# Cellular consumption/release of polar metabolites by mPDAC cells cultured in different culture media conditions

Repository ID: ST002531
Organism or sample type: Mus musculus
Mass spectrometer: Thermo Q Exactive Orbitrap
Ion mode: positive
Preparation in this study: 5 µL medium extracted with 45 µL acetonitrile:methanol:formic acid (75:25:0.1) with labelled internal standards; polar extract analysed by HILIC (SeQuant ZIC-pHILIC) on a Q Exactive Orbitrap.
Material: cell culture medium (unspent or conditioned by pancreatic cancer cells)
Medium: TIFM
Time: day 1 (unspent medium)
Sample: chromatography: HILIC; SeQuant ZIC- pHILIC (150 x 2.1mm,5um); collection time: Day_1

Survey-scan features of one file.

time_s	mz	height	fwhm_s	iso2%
819	316.189	8.2e4	52	-
822	220.926	6.3e4	59	-
823	104.067	5.7e4	36	-
823	186.945	5.1e4	44	-
823	391.961	3.9e4	46	-
825	335.159	4.6e4	62	-
827	261.122	4.4e5	45	-
827	302.148	8.8e4	48	-
827	106.046	4.8e4	79	-
828	375.939	4.2e4	58	-
828	137.083	4.1e4	79	-
829	176.103	6.8e4	55	-
829	103.087	4.8e4	39	-
829	190.958	4.7e4	46	-
833	131.090	2.1e5	6	-
835	250.179	4.9e4	24	-
836	147.104	9.6e4	18	-
836	151.087	3.7e4	65	-
837	147.106	1.5e5	17	-
837	192.160	4.4e4	11	-
837	147.101	4.1e4	13	-
837	268.105	4.1e4	79	-
839	83.061	8.6e5	17	-
839	129.103	7.4e5	7	-
839	254.176	5.3e4	29	-
839	335.016	4.2e4	10	-
839	189.074	4.2e4	48	-
840	132.066	6.5e4	10	-
841	469.017	4.4e4	21	-
841	167.716	4.3e4	17	-
841	194.138	4.1e4	25	-
841	155.082	4.0e4	62	-
841	107.992	4.0e4	24	-
842	197.097	4.8e4	17	-
842	209.075	4.1e4	16	-
842	159.441	3.7e4	22	-
843	129.103	8.7e5	14	-
843	191.077	3.5e5	18	-
843	169.095	1.8e5	18	-
843	231.070	1.3e5	18	-
843	424.005	8.5e4	5	-
843	159.498	8.0e4	12	-
843	135.123	6.8e4	14	-
843	359.165	5.9e4	12	-
843	225.091	4.8e4	21	-
843	119.082	4.1e4	63	-
843	154.123	3.7e4	70	-
845	234.078	5.7e5	25	-
845	84.081	4.1e5	21	-
845	212.085	8.9e4	40	-
845	363.047	6.8e4	18	-
845	250.052	5.7e4	21	-
845	191.103	5.2e4	19	-
845	865.329	4.6e4	13	-
845	175.116	4.5e4	13	-
846	358.201	4.7e5	13	-
846	315.159	5.7e4	19	-
846	154.130	5.5e4	21	-
846	289.054	4.6e4	10	-
846	173.093	4.6e4	45	-
846	74.024	4.5e4	13	-
847	147.108	3.4e5	12	-
847	147.119	2.9e5	16	-
847	152.130	2.9e5	18	-
847	148.110	2.8e5	17	-
847	130.083	1.5e5	16	-
847	130.092	1.2e5	14	-
847	212.106	1.0e5	40	-
847	212.087	8.8e4	31	-
847	138.092	6.6e4	25	-
847	89.098	5.2e4	18	-
847	196.081	5.0e4	16	-
847	354.337	4.2e4	12	-
847	278.249	4.2e4	21	-
847	201.113	3.8e4	77	-
848	364.222	9.5e4	12	-
848	212.128	6.7e4	56	-
848	129.076	5.4e4	34	-
848	251.136	4.1e4	16	-
848	122.082	4.1e4	36	-
848	258.182	3.7e4	34	-
849	149.120	5.7e4	17	-
849	136.097	4.9e4	39	-
849	297.042	4.7e4	18	-
851	147.121	1.3e5	16	-
851	130.094	5.7e4	17	-
851	638.012	5.6e4	17	-
852	266.135	1.1e5	28	-
852	79.990	6.5e4	68	-
852	274.995	5.9e4	67	-
852	104.067	4.6e4	22	-
852	214.181	3.9e4	17	-
853	236.074	4.3e4	30	-
854	103.956	3.7e4	48	-
856	277.096	4.1e4	19	-
856	193.095	4.0e4	59	-
856	236.114	3.9e4	11	-
859	276.120	4.8e4	18	-
860	105.043	7.9e5	14	-
860	344.229	4.7e4	19	-
862	74.079	1.4e5	5	-
862	168.102	4.4e4	6	-
862	198.002	4.3e4	58	-
862	274.937	4.2e4	33	-
862	187.091	3.8e4	11	-
864	167.118	4.4e4	7	-
864	155.118	3.9e4	81	-
864	135.077	3.9e4	6	-
864	227.140	3.7e4	17	-
865	346.983	8.7e4	12	-
865	297.961	7.1e4	16	-
865	170.137	5.3e4	8	-
866	186.945	4.7e4	18	-
868	75.070	6.9e4	7	-
868	418.895	6.7e4	17	-
868	384.583	4.8e4	8	-
868	221.017	4.7e4	33	-
868	482.406	4.2e4	10	-
869	76.030	8.9e4	5	-
870	120.102	2.4e5	185	-
870	181.075	1.4e5	7	-
870	181.180	7.2e4	7	-
870	234.918	6.7e4	85	-
870	144.157	5.1e4	10	-
871	74.079	6.7e5	8	-
871	128.709	8.6e4	26	-
871	242.159	7.9e4	16	-
871	125.920	6.0e4	8	-
872	257.170	1.2e5	199	-
872	176.117	1.2e5	27	-
872	198.113	9.8e4	17	-
872	232.649	9.7e4	26	-
872	146.713	6.8e4	23	-
872	79.115	5.3e4	14	-
872	75.805	4.8e4	12	-
874	181.163	6.1e5	10	-
874	181.116	5.8e5	19	-
874	76.031	1.8e5	8	-
874	75.070	1.4e5	11	-
874	865.313	1.4e5	13	-
874	181.096	1.3e5	12	-
874	159.555	1.2e5	23	-
874	168.947	1.2e5	133	-
874	89.217	8.0e4	27	-
874	126.608	7.6e4	10	-
874	341.048	7.2e4	11	-
874	107.608	6.4e4	29	-
874	81.207	6.3e4	26	-
874	293.223	5.8e4	16	-
874	80.151	5.6e4	30	-
874	98.838	5.5e4	11	-
874	141.668	5.3e4	16	-
875	179.133	4.2e5	27	-
875	121.088	3.3e5	30	-
875	523.458	1.1e5	17	-
875	216.328	9.6e4	21	-
875	74.078	9.1e4	14	-
875	221.040	8.8e4	12	-
875	197.556	8.2e4	16	-
875	133.074	8.2e4	35	-
875	688.080	7.6e4	14	-
875	76.094	6.8e4	10	-
875	72.399	6.7e4	18	-
875	104.073	6.6e4	7	-
875	72.699	5.7e4	32	-
875	78.100	5.0e4	11	-
876	182.146	6.3e5	25	-
876	181.119	4.3e5	7	-
876	181.204	2.4e5	13	-
876	159.501	1.5e5	7	-
876	181.088	1.5e5	12	-
876	188.446	1.3e5	23	-
876	294.447	1.0e5	21	-
876	159.558	9.8e4	10	-
876	469.811	9.1e4	27	-
876	167.081	9.0e4	20	-
876	167.075	8.5e4	8	-
876	116.011	7.8e4	23	-
876	121.901	7.7e4	17	-
876	638.340	6.7e4	25	-
876	329.139	6.7e4	29	-
876	608.138	6.5e4	14	-
876	149.338	6.5e4	32	-
876	152.945	6.2e4	19	-
876	82.647	5.8e4	20	-
877	181.166	4.0e5	19	-
877	159.498	2.2e5	16	-
877	392.228	1.5e5	20	-
877	335.020	1.3e5	5	-
877	159.438	1.2e5	24	-
877	136.146	9.9e4	21	-
877	350.418	9.8e4	27	-
877	92.482	9.5e4	18	-
877	130.108	8.7e4	60	-
877	360.176	8.5e4	23	-
877	829.385	7.8e4	12	-
877	109.809	6.8e4	27	-
877	106.000	6.6e4	8	-
877	74.852	6.5e4	14	-
877	115.018	5.7e4	14	-
